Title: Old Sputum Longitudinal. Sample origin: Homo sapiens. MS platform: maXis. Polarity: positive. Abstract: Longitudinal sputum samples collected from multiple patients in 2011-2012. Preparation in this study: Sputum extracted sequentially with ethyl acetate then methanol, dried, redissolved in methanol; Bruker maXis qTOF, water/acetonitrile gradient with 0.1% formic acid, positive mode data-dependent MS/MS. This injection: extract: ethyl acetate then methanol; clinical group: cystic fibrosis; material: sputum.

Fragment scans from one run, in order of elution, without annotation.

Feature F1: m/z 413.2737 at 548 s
  411.194, 18
  410.226, 18
  344.203, 18
  319.152, 19
  309.134, 19
  303.143, 33
  302.135, 20
  301.138, 100
  215.182, 17
  197.144, 21
  190.012, 19
  189.011, 64
  178.967, 18
  171.004, 20
  136.926, 23
  112.992, 19
  110.100, 17
  72.079, 24

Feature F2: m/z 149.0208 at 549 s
  147.084, 48
  146.096, 40
  136.917, 39
  135.097, 47
  134.086, 57
  131.053, 58
  121.072, 44
  120.073, 100
  107.066, 47
  106.056, 22

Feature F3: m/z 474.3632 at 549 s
  471.330, 54
  424.250, 54
  365.185, 100
  363.237, 98
  361.185, 52
  351.244, 79
  305.128, 55
  301.956, 68
  293.170, 59
  291.741, 62
  273.027, 63
  264.263, 51
  237.021, 54
  219.176, 67
  172.064, 58
  171.056, 91
  107.040, 49
  106.900, 49

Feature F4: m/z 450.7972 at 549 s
  448.385, 32
  441.783, 81
  441.277, 36
  413.267, 83
  405.738, 35
  371.269, 32
  369.765, 50
  282.282, 45
  264.263, 100
  257.189, 38
  220.178, 34
  219.010, 33
  210.107, 71
  203.023, 32
  182.115, 35
  155.102, 32
  121.098, 33
  89.970, 32

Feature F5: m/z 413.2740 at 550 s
  359.193, 23
  352.255, 29
  339.142, 25
  331.211, 25
  306.286, 25
  301.138, 100
  259.040, 24
  240.094, 24
  225.973, 24
  219.933, 32
  207.028, 29
  190.030, 30
  189.012, 86
  185.014, 27
  171.002, 32
  136.979, 24
  124.991, 26
  109.094, 25

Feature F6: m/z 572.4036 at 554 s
  513.369, 33
  512.370, 83
  461.266, 26
  460.265, 45
  401.248, 38
  400.241, 18
  388.210, 17
  280.189, 18
  268.139, 23
  266.133, 100
  249.130, 30
  248.124, 57
  235.053, 17
  230.114, 28
  220.126, 24
  203.104, 15
  202.112, 35
  189.109, 16

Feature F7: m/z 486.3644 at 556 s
  484.361, 14
  451.504, 13
  384.940, 13
  375.232, 30
  375.124, 13
  374.230, 100
  372.297, 12
  337.357, 13
  328.298, 14
  326.289, 21
  322.334, 12
  266.133, 12
  263.123, 13
  262.100, 22
  176.102, 15
  154.110, 15
  140.103, 17
  116.052, 24

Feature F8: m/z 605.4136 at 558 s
  603.433, 36
  545.380, 38
  542.720, 22
  493.279, 33
  435.298, 20
  374.666, 21
  322.163, 58
  308.155, 19
  282.759, 23
  276.157, 33
  233.132, 19
  226.078, 31
  225.073, 100
  198.998, 23
  184.066, 30
  179.071, 20
  177.218, 19
  146.115, 20

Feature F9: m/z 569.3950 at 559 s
  567.549, 27
  472.755, 30
  433.256, 36
  329.171, 34
  325.183, 34
  311.328, 27
  284.289, 45
  282.318, 31
  279.189, 100
  275.041, 26
  256.271, 36
  255.085, 28
  226.952, 28
  202.120, 30
  194.089, 28
  185.066, 29
  160.947, 30
  109.060, 29

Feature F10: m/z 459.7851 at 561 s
  401.338, 45
  307.108, 40
  289.002, 44
  264.266, 100
  261.000, 40
  256.258, 42
  254.107, 43
  252.264, 42
  244.078, 42
  236.993, 42
  219.099, 38
  218.980, 39
  215.048, 45
  188.970, 42
  176.965, 42
  160.962, 43
  145.911, 53
  99.041, 43

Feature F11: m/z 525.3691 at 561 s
  523.612, 18
  522.627, 16
  478.342, 16
  373.169, 21
  364.302, 19
  313.173, 100
  305.152, 19
  296.296, 18
  295.143, 17
  285.144, 55
  264.266, 13
  254.202, 18
  251.147, 16
  244.062, 20
  238.110, 14
  166.035, 17
  133.084, 20
  131.065, 13

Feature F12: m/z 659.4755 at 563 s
  659.467, 100
  599.441, 67
  599.403, 40
  597.377, 60
  577.452, 61
  521.514, 43
  509.403, 40
  509.318, 43
  475.301, 48
  264.273, 49
  260.865, 41
  253.229, 40
  234.080, 41
  212.239, 49
  189.088, 44
  133.077, 51
  118.936, 42
  60.079, 38

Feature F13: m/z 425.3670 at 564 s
  383.166, 46
  341.069, 71
  339.216, 80
  296.059, 70
  284.290, 57
  245.803, 73
  224.745, 21
  221.201, 84
  220.920, 79
  218.152, 80
  211.857, 100
  184.065, 95
  163.005, 71
  162.945, 71
  160.128, 95
  150.025, 79

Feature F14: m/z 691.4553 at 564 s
  689.475, 34
  688.474, 45
  667.407, 12
  631.413, 19
  621.551, 12
  553.546, 13
  552.531, 25
  551.505, 16
  550.521, 15
  525.341, 12
  451.795, 12
  367.182, 12
  269.099, 16
  251.088, 22
  205.080, 14
  184.067, 100
  131.097, 12
  104.102, 14

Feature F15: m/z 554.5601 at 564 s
  554.552, 100
  552.636, 22
  517.400, 24
  413.113, 20
  379.403, 22
  357.762, 22
  354.376, 22
  313.178, 23
  312.293, 50
  311.293, 88
  311.068, 27
  310.198, 25
  283.261, 46
  270.280, 32
  238.199, 20
  213.996, 20
  147.113, 23
  102.082, 20

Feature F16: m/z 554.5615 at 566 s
  552.478, 19
  551.632, 22
  472.789, 19
  449.051, 21
  396.300, 21
  385.807, 21
  312.292, 34
  311.291, 76
  311.166, 24
  302.229, 18
  298.307, 37
  288.284, 22
  284.286, 21
  270.276, 100
  270.159, 19
  261.177, 20
  223.054, 25
  198.117, 21

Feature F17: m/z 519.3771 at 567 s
  517.209, 26
  497.821, 26
  475.357, 24
  408.240, 42
  407.236, 100
  397.131, 29
  326.282, 38
  296.124, 24
  283.277, 26
  282.170, 27
  278.136, 26
  265.276, 26
  253.064, 29
  250.136, 46
  247.140, 40
  237.107, 25
  182.052, 25
  166.081, 33

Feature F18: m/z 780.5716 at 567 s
  778.492, 12
  777.483, 7
  721.477, 9
  718.461, 7
  598.484, 7
  597.483, 10
  569.948, 7
  421.352, 7
  390.293, 10
  389.300, 15
  387.277, 10
  375.248, 7
  339.241, 7
  291.143, 7
  186.079, 12
  185.071, 11
  184.068, 100
  139.931, 7

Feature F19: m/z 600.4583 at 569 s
  598.559, 14
  493.304, 16
  490.303, 14
  450.785, 21
  426.310, 17
  299.149, 21
  282.133, 18
  265.119, 21
  264.117, 19
  226.077, 15
  225.071, 100
  207.058, 24
  198.994, 19
  189.050, 15
  179.062, 19
  165.120, 17
  147.096, 14
  124.119, 15

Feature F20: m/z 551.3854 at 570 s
  513.200, 26
  462.262, 27
  425.230, 27
  393.287, 27
  378.412, 26
  313.177, 90
  311.291, 84
  311.162, 49
  283.267, 31
  270.276, 100
  263.195, 28
  252.855, 27
  223.105, 28
  213.008, 34
  115.956, 26
  109.073, 28
  102.974, 27
  94.112, 28

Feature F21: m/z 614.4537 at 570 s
  559.415, 61
  555.378, 77
  526.344, 77
  449.772, 80
  416.033, 61
  408.375, 76
  315.187, 60
  301.144, 56
  300.061, 70
  239.090, 68
  218.123, 76
  205.137, 62
  178.101, 61
  172.109, 72
  169.092, 55
  141.158, 55
  104.099, 100
  95.078, 52

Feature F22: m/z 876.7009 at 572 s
  874.659, 56
  874.560, 52
  873.660, 38
  873.552, 100
  816.589, 40
  753.565, 44
  534.519, 46
  521.523, 38
  508.748, 37
  506.381, 37
  437.274, 40
  319.251, 39
  307.075, 36
  278.997, 34
  271.226, 36
  250.139, 41
  184.066, 97
  122.075, 33

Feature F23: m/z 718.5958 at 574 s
  664.464, 6
  577.517, 4
  558.550, 7
  557.525, 8
  556.526, 14
  539.523, 10
  538.574, 4
  538.518, 24
  520.508, 6
  300.283, 9
  283.274, 7
  282.275, 7
  264.269, 8
  194.097, 4
  185.073, 6
  184.068, 100
  176.086, 4
  169.112, 5

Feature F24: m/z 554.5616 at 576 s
  551.625, 13
  546.461, 17
  451.872, 13
  384.327, 16
  380.181, 15
  320.144, 13
  313.173, 37
  312.296, 23
  311.291, 100
  311.157, 26
  296.779, 14
  283.253, 26
  271.290, 13
  270.277, 50
  265.275, 13
  261.172, 13
  257.199, 13
  139.161, 15

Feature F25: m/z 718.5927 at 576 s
  664.468, 11
  578.527, 8
  557.538, 9
  556.577, 8
  540.479, 8
  538.516, 16
  536.489, 8
  520.502, 10
  519.486, 7
  507.505, 7
  506.496, 9
  264.264, 10
  243.994, 6
  225.062, 8
  184.068, 100
  155.013, 7
  137.133, 8
  124.991, 13

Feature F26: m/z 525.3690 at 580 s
  523.350, 13
  467.238, 14
  366.317, 14
  348.977, 13
  325.158, 12
  316.198, 14
  315.178, 13
  314.179, 18
  313.178, 100
  312.170, 13
  286.147, 23
  285.148, 95
  252.751, 13
  242.213, 12
  189.120, 14
  95.078, 11
  94.921, 12
  65.041, 15

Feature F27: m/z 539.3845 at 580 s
  315.180, 13
  314.189, 23
  313.304, 12
  313.177, 100
  312.290, 17
  311.287, 36
  301.158, 12
  300.164, 16
  299.161, 89
  299.083, 20
  284.289, 19
  283.256, 13
  263.195, 15
  261.171, 11
  256.261, 14
  256.032, 11
  249.179, 20
  212.054, 12

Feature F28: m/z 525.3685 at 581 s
  525.362, 31
  523.299, 18
  523.218, 18
  511.331, 18
  343.192, 17
  339.303, 18
  313.173, 100
  312.167, 17
  299.134, 17
  287.146, 24
  286.149, 22
  285.147, 61
  283.163, 17
  264.198, 20
  210.977, 18
  184.881, 18
  150.127, 23
  125.049, 17

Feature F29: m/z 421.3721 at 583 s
  405.133, 28
  397.143, 29
  372.197, 32
  355.237, 29
  353.159, 27
  322.147, 31
  311.113, 28
  290.282, 31
  256.102, 38
  255.965, 25
  221.047, 29
  192.007, 36
  171.133, 35
  153.089, 28
  150.018, 52
  149.017, 100
  146.975, 33
  124.991, 35

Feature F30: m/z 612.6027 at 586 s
  503.211, 88
  502.346, 89
  382.360, 71
  336.695, 82
  328.318, 93
  312.297, 74
  311.290, 81
  299.053, 70
  294.142, 70
  282.762, 75
  253.143, 73
  251.088, 71
  239.085, 100
  187.123, 82
  177.122, 94
  161.126, 74
  146.110, 77
  95.060, 74

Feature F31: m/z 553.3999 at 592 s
  551.628, 34
  551.439, 12
  551.383, 13
  550.622, 20
  447.143, 13
  396.327, 13
  380.394, 12
  315.179, 18
  314.178, 30
  313.177, 100
  311.161, 31
  301.020, 11
  298.309, 11
  284.810, 10
  272.253, 11
  265.004, 11
  223.056, 11
  168.172, 11

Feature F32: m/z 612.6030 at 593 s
  555.385, 37
  502.321, 61
  498.212, 35
  482.358, 37
  376.122, 41
  356.342, 61
  328.323, 37
  319.222, 100
  296.176, 38
  287.101, 38
  283.256, 39
  278.021, 39
  267.165, 37
  218.987, 41
  202.116, 71
  196.008, 36
  133.079, 35
  116.856, 35

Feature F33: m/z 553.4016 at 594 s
  551.679, 9
  551.630, 17
  551.440, 9
  551.375, 12
  550.625, 25
  517.287, 11
  453.374, 9
  315.173, 13
  314.180, 21
  313.179, 100
  312.166, 13
  311.166, 25
  305.882, 9
  266.165, 11
  233.740, 9
  194.971, 9
  156.981, 8
  147.098, 9

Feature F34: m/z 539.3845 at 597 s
  537.402, 10
  536.318, 8
  466.945, 8
  341.186, 8
  315.176, 8
  314.178, 18
  313.175, 72
  311.290, 15
  301.157, 11
  300.169, 18
  299.160, 100
  297.204, 15
  296.210, 9
  284.294, 15
  263.196, 10
  257.266, 15
  256.257, 15
  235.809, 8

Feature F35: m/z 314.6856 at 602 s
  312.363, 54
  312.325, 86
  297.159, 52
  250.938, 52
  236.984, 65
  229.075, 94
  224.179, 58
  214.077, 71
  202.221, 9
  199.936, 100
  198.933, 97
  197.935, 58
  196.937, 72
  192.904, 57
  175.005, 74
  151.968, 63
  110.967, 78

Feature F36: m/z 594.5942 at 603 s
  589.588, 26
  589.307, 24
  497.386, 38
  468.782, 26
  456.327, 24
  377.203, 34
  356.353, 35
  345.196, 29
  339.347, 69
  338.340, 100
  328.337, 39
  312.325, 41
  310.317, 29
  309.273, 26
  295.142, 32
  284.263, 33
  283.259, 84
  276.960, 32

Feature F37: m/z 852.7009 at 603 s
  807.971, 13
  467.190, 11
  439.322, 11
  429.083, 9
  403.260, 13
  394.400, 11
  366.160, 9
  355.076, 9
  348.142, 19
  327.134, 11
  323.147, 11
  321.165, 13
  319.222, 10
  317.139, 10
  265.159, 11
  258.150, 9
  184.067, 100
  183.944, 13

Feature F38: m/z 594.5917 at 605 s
  591.503, 100
  575.471, 57
  465.360, 57
  454.438, 47
  340.352, 53
  338.337, 88
  313.301, 48
  312.360, 49
  310.310, 70
  309.319, 60
  283.260, 83
  239.047, 46
  238.162, 53
  161.113, 62
  145.116, 62
  134.068, 53
  104.997, 52
  101.053, 52

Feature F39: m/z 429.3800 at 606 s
  388.358, 34
  381.151, 35
  311.292, 34
  233.156, 38
  224.131, 40
  206.124, 29
  205.114, 27
  190.090, 27
  175.114, 46
  165.085, 100
  159.112, 27
  149.110, 36
  137.007, 37
  109.091, 48
  108.088, 37
  105.851, 34
  105.066, 31
  93.971, 32

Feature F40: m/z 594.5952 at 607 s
  592.659, 42
  592.354, 44
  587.358, 43
  355.117, 39
  339.343, 33
  338.384, 31
  338.340, 100
  314.325, 36
  312.320, 38
  311.281, 72
  297.303, 38
  284.249, 38
  283.268, 46
  272.151, 32
  252.273, 48
  190.145, 41
  169.120, 45
  103.065, 42

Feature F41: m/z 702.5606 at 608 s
  561.522, 20
  554.393, 22
  553.388, 45
  364.253, 38
  346.247, 14
  340.286, 42
  339.286, 91
  324.297, 14
  313.179, 37
  264.265, 14
  241.109, 14
  185.071, 21
  184.067, 100
  175.120, 24
  174.074, 22
  173.072, 80
  173.023, 14
  123.114, 16

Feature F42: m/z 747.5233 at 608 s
  745.561, 10
  744.541, 12
  604.581, 6
  554.394, 6
  400.170, 7
  361.275, 19
  251.093, 6
  221.127, 7
  219.093, 6
  218.128, 7
  218.101, 20
  217.100, 100
  215.120, 11
  214.248, 6
  185.239, 6
  185.069, 7
  184.068, 63
  109.091, 6

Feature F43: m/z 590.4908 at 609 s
  478.534, 39
  460.318, 61
  451.356, 51
  415.036, 54
  356.063, 72
  338.344, 67
  331.155, 36
  283.261, 45
  221.142, 19
  203.102, 52
  178.162, 94
  113.040, 75
  112.038, 55
  111.049, 100
  97.020, 71

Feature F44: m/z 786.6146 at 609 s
  784.573, 13
  770.673, 8
  769.667, 9
  644.609, 9
  623.487, 9
  339.286, 9
  305.159, 10
  260.146, 10
  253.147, 11
  252.144, 9
  191.120, 9
  185.073, 18
  184.068, 100
  183.987, 8
  157.200, 9
  135.111, 9
  133.081, 9
  129.838, 10

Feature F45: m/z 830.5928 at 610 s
  828.687, 38
  825.516, 30
  563.375, 26
  561.363, 42
  560.862, 44
  553.399, 56
  491.463, 27
  475.766, 27
  357.168, 29
  337.134, 26
  313.181, 24
  300.288, 25
  299.224, 30
  297.110, 24
  229.142, 25
  185.076, 28
  184.068, 100
  133.081, 30

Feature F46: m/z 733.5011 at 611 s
  730.559, 12
  409.215, 11
  355.125, 12
  340.289, 12
  339.290, 11
  315.186, 11
  280.155, 11
  253.065, 15
  244.074, 11
  213.106, 10
  204.172, 22
  188.125, 12
  185.070, 19
  184.067, 100
  179.073, 12
  164.002, 11
  124.993, 11
  53.069, 13

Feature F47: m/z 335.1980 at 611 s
  333.331, 50
  333.243, 80
  333.214, 43
  257.096, 44
  230.073, 44
  227.053, 43
  224.963, 43
  222.986, 51
  215.039, 44
  207.036, 43
  206.936, 78
  200.930, 76
  198.930, 88
  196.934, 100
  185.046, 47
  180.937, 47
  176.926, 76
  147.958, 41

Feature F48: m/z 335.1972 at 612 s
  299.150, 42
  268.952, 59
  249.004, 41
  231.001, 44
  227.050, 42
  219.058, 51
  216.969, 40
  215.051, 39
  206.931, 52
  201.040, 43
  198.932, 91
  196.938, 84
  187.029, 45
  185.039, 36
  185.006, 41
  171.157, 35
  168.934, 35
  148.967, 100

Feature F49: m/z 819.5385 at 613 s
  816.554, 71
  610.476, 46
  560.351, 43
  560.221, 43
  559.867, 96
  559.745, 58
  559.366, 100
  550.875, 77
  550.387, 45
  439.778, 42
  430.282, 61
  398.473, 47
  346.181, 46
  343.133, 64
  297.091, 45
  293.161, 47
  184.067, 83
  177.040, 43

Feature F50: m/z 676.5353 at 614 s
  674.475, 16
  490.357, 17
  479.170, 20
  406.155, 29
  345.204, 23
  185.076, 16
  184.071, 46
  183.782, 16
  150.114, 22
  148.100, 29
  147.113, 20
  147.087, 21
  146.112, 100
  129.089, 18
  124.992, 15
  107.052, 21
  101.059, 18
  58.953, 18

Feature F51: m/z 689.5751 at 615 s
  554.420, 11
  553.399, 12
  549.489, 11
  531.396, 3
  514.824, 18
  488.478, 8
  432.304, 12
  205.106, 16
  184.068, 100
  162.118, 25
  161.102, 54
  160.105, 12
  158.197, 15
  158.177, 9
  156.130, 14
  146.079, 10
  139.074, 10

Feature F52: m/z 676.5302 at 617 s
  672.941, 17
  635.321, 16
  551.318, 15
  437.162, 15
  347.188, 15
  345.222, 16
  211.975, 16
  197.141, 24
  184.067, 94
  150.124, 21
  148.109, 16
  147.117, 17
  147.085, 38
  146.114, 100
  146.077, 20
  144.069, 19
  121.022, 20
  61.951, 16

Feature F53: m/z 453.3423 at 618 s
  451.309, 11
  450.401, 13
  395.155, 6
  385.295, 7
  313.173, 17
  298.350, 6
  243.069, 15
  242.148, 16
  205.041, 10
  196.934, 13
  188.037, 28
  187.030, 100
  185.019, 11
  170.068, 10
  144.109, 10
  133.081, 11
  117.056, 9
  49.971, 8

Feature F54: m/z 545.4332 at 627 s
  542.427, 16
  542.120, 25
  522.290, 21
  499.234, 20
  394.365, 18
  370.223, 20
  340.969, 16
  195.029, 23
  184.068, 17
  179.010, 23
  169.192, 24
  121.989, 23
  120.989, 57
  115.018, 18
  113.128, 23
  111.125, 21
  104.993, 100
  50.975, 22

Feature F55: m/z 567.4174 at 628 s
  565.270, 13
  550.433, 13
  453.298, 14
  328.195, 17
  327.196, 100
  315.175, 17
  314.180, 29
  313.335, 11
  313.179, 57
  312.325, 29
  311.291, 24
  284.299, 13
  283.265, 15
  279.230, 13
  277.212, 17
  164.921, 12
  155.129, 11
  142.955, 11

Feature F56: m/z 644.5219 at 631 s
  587.431, 11
  563.837, 8
  535.313, 12
  391.296, 8
  383.255, 8
  294.128, 8
  279.113, 8
  214.083, 15
  213.072, 100
  211.056, 22
  210.079, 8
  197.073, 8
  195.055, 18
  194.044, 12
  177.050, 8
  160.137, 10
  152.040, 8
  137.002, 8

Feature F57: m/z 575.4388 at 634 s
  573.526, 41
  464.304, 52
  463.303, 100
  452.125, 42
  405.113, 41
  371.165, 40
  351.180, 41
  347.414, 51
  324.333, 37
  323.302, 39
  291.188, 41
  223.161, 36
  205.186, 39
  197.074, 44
  195.090, 38
  186.117, 46
  179.066, 37
  105.859, 38

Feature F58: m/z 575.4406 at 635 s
  572.497, 59
  544.124, 68
  527.230, 79
  464.305, 100
  463.298, 91
  441.285, 59
  430.399, 56
  423.104, 64
  399.267, 63
  351.175, 66
  268.201, 56
  218.855, 61
  197.969, 59
  179.074, 60
  159.057, 56
  153.047, 57
  145.028, 56
  136.121, 80

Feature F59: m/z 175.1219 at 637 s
  172.106, 26
  161.101, 35
  161.075, 27
  160.095, 100
  159.085, 55
  158.092, 23
  157.083, 32
  147.089, 54
  146.076, 45
  145.071, 41
  132.062, 25
  131.056, 26
  118.060, 27
  117.056, 25
  100.871, 23
  87.891, 25
  81.102, 23
  54.962, 25

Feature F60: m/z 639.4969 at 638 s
  468.089, 6
  349.280, 6
  281.105, 6
  264.121, 7
  243.082, 9
  226.073, 20
  225.072, 100
  211.051, 7
  207.056, 29
  198.078, 8
  197.077, 23
  179.064, 8
  175.144, 7
  163.072, 6
  152.094, 6
  151.069, 7
  147.040, 6
  122.066, 6

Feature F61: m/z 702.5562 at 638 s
  699.501, 21
  563.538, 30
  429.087, 22
  341.204, 19
  340.292, 48
  339.286, 100
  299.062, 26
  281.281, 16
  225.069, 27
  223.055, 21
  184.068, 54
  161.000, 17
  139.106, 17
  133.077, 25
  120.080, 29
  119.085, 30
  104.031, 17
  103.069, 17

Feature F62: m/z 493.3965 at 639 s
  463.149, 16
  437.224, 15
  433.235, 17
  427.803, 31
  382.265, 38
  381.264, 100
  357.032, 18
  331.152, 15
  322.180, 19
  309.932, 20
  269.133, 34
  268.292, 15
  263.181, 15
  209.115, 15
  207.062, 16
  193.045, 16
  124.139, 17
  111.108, 14

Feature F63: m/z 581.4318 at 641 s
  492.209, 20
  453.222, 13
  389.179, 17
  345.154, 18
  343.199, 13
  342.211, 21
  341.208, 100
  335.674, 13
  314.181, 34
  313.179, 91
  299.310, 15
  291.230, 21
  283.190, 17
  226.074, 28
  225.073, 22
  207.058, 33
  179.067, 17
  129.086, 16

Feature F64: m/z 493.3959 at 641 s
  493.391, 100
  491.251, 28
  491.137, 20
  490.414, 22
  427.811, 19
  405.826, 25
  382.266, 22
  381.258, 54
  366.370, 13
  329.849, 26
  319.333, 18
  296.005, 25
  293.170, 20
  270.126, 19
  269.137, 25
  257.170, 18
  249.127, 20
  107.081, 34

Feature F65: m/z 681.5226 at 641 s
  677.441, 76
  607.405, 68
  495.250, 63
  383.275, 64
  370.242, 62
  355.125, 83
  325.219, 66
  309.053, 66
  303.316, 74
  290.285, 62
  245.114, 91
  238.816, 80
  201.116, 100
  185.066, 67
  184.065, 70
  183.205, 79
  177.109, 67
  173.112, 71

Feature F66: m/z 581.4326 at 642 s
  579.523, 9
  578.441, 12
  536.534, 8
  343.208, 14
  342.212, 24
  341.208, 72
  315.176, 12
  314.183, 28
  313.178, 100
  292.223, 7
  291.227, 12
  263.193, 20
  249.183, 7
  247.162, 7
  244.081, 7
  225.069, 12
  157.827, 7
  134.086, 9

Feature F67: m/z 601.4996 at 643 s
  435.301, 45
  408.720, 44
  281.097, 74
  267.074, 54
  249.078, 60
  247.004, 67
  230.003, 75
  228.993, 76
  212.994, 52
  206.015, 47
  197.007, 58
  194.988, 68
  180.973, 47
  179.998, 65
  178.997, 100
  165.983, 42
  162.135, 44
  113.991, 45

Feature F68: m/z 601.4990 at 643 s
  435.270, 92
  283.085, 85
  281.105, 58
  267.083, 75
  262.255, 49
  241.922, 52
  236.265, 44
  229.999, 46
  229.000, 89
  214.982, 86
  214.005, 47
  213.004, 71
  198.984, 68
  198.019, 58
  197.005, 100
  195.998, 72
  194.992, 55
  180.977, 44

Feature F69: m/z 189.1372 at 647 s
  187.120, 38
  173.101, 54
  171.086, 100
  169.073, 32
  160.172, 30
  160.087, 61
  159.084, 55
  158.097, 38
  157.899, 38
  150.103, 32
  148.108, 30
  146.092, 42
  144.075, 30
  130.062, 36
  120.071, 33
  118.059, 32
  103.049, 39
  61.906, 42

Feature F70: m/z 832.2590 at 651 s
  577.128, 11
  505.120, 9
  489.058, 9
  429.088, 16
  415.026, 12
  373.073, 9
  358.062, 11
  357.065, 30
  356.067, 40
  355.067, 100
  300.060, 10
  299.058, 23
  295.094, 10
  282.044, 10
  281.047, 16
  239.089, 25
  221.080, 13
  184.065, 13

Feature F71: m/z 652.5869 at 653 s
  621.377, 20
  595.511, 19
  466.318, 28
  415.810, 19
  372.734, 20
  327.199, 18
  315.183, 20
  309.182, 18
  277.130, 23
  225.070, 19
  180.103, 23
  177.108, 46
  172.103, 21
  146.811, 20
  133.082, 100
  125.131, 18
  117.084, 34
  97.095, 18

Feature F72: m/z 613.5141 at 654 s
  566.642, 62
  546.490, 61
  510.733, 62
  423.169, 62
  417.040, 60
  356.063, 100
  355.061, 59
  354.735, 88
  334.090, 65
  319.237, 60
  295.153, 61
  285.001, 68
  257.144, 71
  251.128, 61
  227.189, 68
  149.042, 60
  133.083, 70
  117.090, 68

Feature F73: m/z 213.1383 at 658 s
  211.119, 31
  199.095, 29
  196.085, 46
  195.107, 31
  195.086, 87
  186.085, 90
  185.079, 36
  184.113, 56
  183.086, 100
  182.089, 46
  181.078, 40
  174.871, 33
  170.081, 35
  166.915, 38
  158.090, 37
  157.085, 42
  153.062, 34
  91.047, 44

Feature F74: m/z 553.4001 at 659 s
  551.631, 47
  550.833, 17
  550.628, 55
  503.270, 17
  385.202, 17
  355.058, 21
  314.184, 34
  313.176, 100
  299.059, 16
  288.211, 18
  264.266, 18
  263.198, 17
  262.246, 16
  181.041, 16
  178.111, 16
  158.067, 16
  133.095, 21
  129.978, 16
